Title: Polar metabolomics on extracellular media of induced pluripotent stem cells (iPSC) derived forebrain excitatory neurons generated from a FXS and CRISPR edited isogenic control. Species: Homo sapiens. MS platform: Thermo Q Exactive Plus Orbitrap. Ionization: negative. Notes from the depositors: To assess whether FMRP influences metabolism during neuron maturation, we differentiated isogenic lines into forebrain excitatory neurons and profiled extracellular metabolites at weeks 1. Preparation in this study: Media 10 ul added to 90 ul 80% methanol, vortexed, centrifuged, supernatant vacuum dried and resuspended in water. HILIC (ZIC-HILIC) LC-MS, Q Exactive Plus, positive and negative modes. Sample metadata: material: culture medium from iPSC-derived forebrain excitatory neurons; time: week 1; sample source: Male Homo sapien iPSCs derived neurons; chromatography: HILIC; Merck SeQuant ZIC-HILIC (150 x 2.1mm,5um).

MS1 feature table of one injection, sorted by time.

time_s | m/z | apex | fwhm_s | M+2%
735 | 222.915 | 7.2e4 | 77 | -
735 | 188.954 | 5.3e4 | 77 | -
735 | 254.926 | 3.4e4 | 67 | -
736 | 98.023 | 2.3e5 | 10 | -
736 | 94.003 | 1.5e5 | 7 | -
736 | 147.030 | 1.1e5 | 68 | -
736 | 79.029 | 5.2e4 | 33 | -
736 | 122.966 | 4.9e4 | 112 | -
736 | 104.024 | 4.9e4 | 17 | -
736 | 123.030 | 4.9e4 | 12 | -
736 | 118.003 | 4.8e4 | 12 | -
736 | 174.041 | 4.1e4 | 15 | -
736 | 146.046 | 3.8e4 | 16 | -
736 | 132.030 | 3.7e4 | 9 | -
736 | 115.050 | 3.7e4 | 19 | -
736 | 97.003 | 3.7e4 | 6 | -
736 | 84.019 | 3.5e4 | 13 | -
736 | 119.035 | 3.4e4 | 6 | -
736 | 108.032 | 3.4e4 | 20 | -
736 | 126.030 | 3.1e4 | 10 | -
736 | 186.041 | 3.0e4 | 7 | -
736 | 161.893 | 3.0e4 | 6 | -
736 | 141.030 | 3.0e4 | 13 | -
736 | 123.038 | 3.0e4 | 6 | -
738 | 74.023 | 1.7e5 | 51 | -
738 | 115.014 | 4.0e4 | 12 | -
738 | 111.008 | 3.1e4 | 6 | -
738 | 164.057 | 3.0e4 | 9 | -
738 | 231.088 | 2.9e4 | 15 | -
739 | 238.948 | 3.5e4 | 48 | -
739 | 168.049 | 3.0e4 | 6 | -
739 | 86.939 | 3.0e4 | 6 | -
741 | 228.932 | 7.6e4 | 76 | -
741 | 262.908 | 6.4e4 | 67 | -
741 | 76.990 | 3.6e4 | 46 | -
741 | 92.032 | 3.4e4 | 15 | -
741 | 125.899 | 3.2e4 | 7 | -
741 | 205.092 | 3.0e4 | 12 | -
741 | 135.970 | 3.0e4 | 23 | -
742 | 162.959 | 1.5e5 | 87 | -
742 | 196.935 | 5.9e4 | 76 | -
744 | 103.039 | 3.5e4 | 36 | -
744 | 117.055 | 3.4e4 | 39 | -
746 | 140.977 | 3.1e4 | 23 | -
748 | 123.030 | 4.0e4 | 6 | -
748 | 118.926 | 3.4e4 | 26 | -
748 | 125.899 | 3.2e4 | 7 | -
748 | 185.118 | 3.0e4 | 7 | -
749 | 88.969 | 5.2e4 | 13 | -
749 | 75.993 | 3.0e4 | 12 | -
751 | 172.938 | 4.4e4 | 9 | -
751 | 211.097 | 3.8e4 | 84 | -
751 | 135.970 | 3.2e4 | 7 | -
754 | 117.019 | 9.5e4 | 7 | -
754 | 97.003 | 4.0e4 | 9 | -
754 | 144.019 | 3.7e4 | 7 | -
754 | 123.030 | 3.5e4 | 9 | -
755 | 107.036 | 5.6e4 | 6 | -
755 | 126.019 | 4.3e4 | 9 | -
755 | 155.045 | 3.7e4 | 12 | -
757 | 197.057 | 3.4e4 | 7 | -
757 | 76.003 | 3.2e4 | 9 | -
758 | 94.003 | 9.4e4 | 10 | -
758 | 230.105 | 7.4e4 | 3 | -
758 | 255.101 | 7.4e4 | 12 | -
758 | 192.077 | 4.8e4 | 16 | -
758 | 189.041 | 4.6e4 | 10 | -
758 | 220.084 | 4.5e4 | 4 | -
758 | 153.066 | 4.5e4 | 7 | -
758 | 238.109 | 3.7e4 | 22 | -
758 | 151.039 | 3.6e4 | 30 | -
758 | 134.894 | 3.4e4 | 12 | -
758 | 249.089 | 3.2e4 | 16 | -
759 | 235.121 | 1.9e5 | 95 | -
759 | 78.958 | 1.3e5 | 187 | -
759 | 238.128 | 4.9e4 | 65 | -
759 | 151.075 | 4.7e4 | 35 | -
759 | 141.066 | 4.4e4 | 33 | -
759 | 125.899 | 4.3e4 | 7 | -
761 | 203.088 | 1.4e5 | 27 | -
761 | 221.154 | 6.9e4 | 80 | -
761 | 294.179 | 4.8e4 | 30 | -
761 | 395.251 | 4.5e4 | 12 | -
761 | 191.019 | 3.0e4 | 29 | -
761 | 263.125 | 8.5e4 | 19 | -
762 | 230.076 | 1.6e5 | 22 | -
762 | 265.057 | 7.7e4 | 19 | -
762 | 115.920 | 5.5e4 | 20 | -
762 | 139.006 | 3.2e4 | 30 | -
762 | 285.038 | 3.2e4 | 26 | -
762 | 371.176 | 3.1e4 | 16 | -
764 | 177.077 | 2.5e5 | 17 | -
764 | 202.073 | 2.3e5 | 61 | -
764 | 161.046 | 2.3e5 | 17 | -
764 | 144.056 | 2.1e5 | 22 | -
764 | 116.024 | 1.9e5 | 17 | -
764 | 184.062 | 1.9e5 | 17 | -
764 | 198.078 | 1.9e5 | 61 | -
764 | 158.046 | 1.9e5 | 16 | -
764 | 146.071 | 1.9e5 | 22 | -
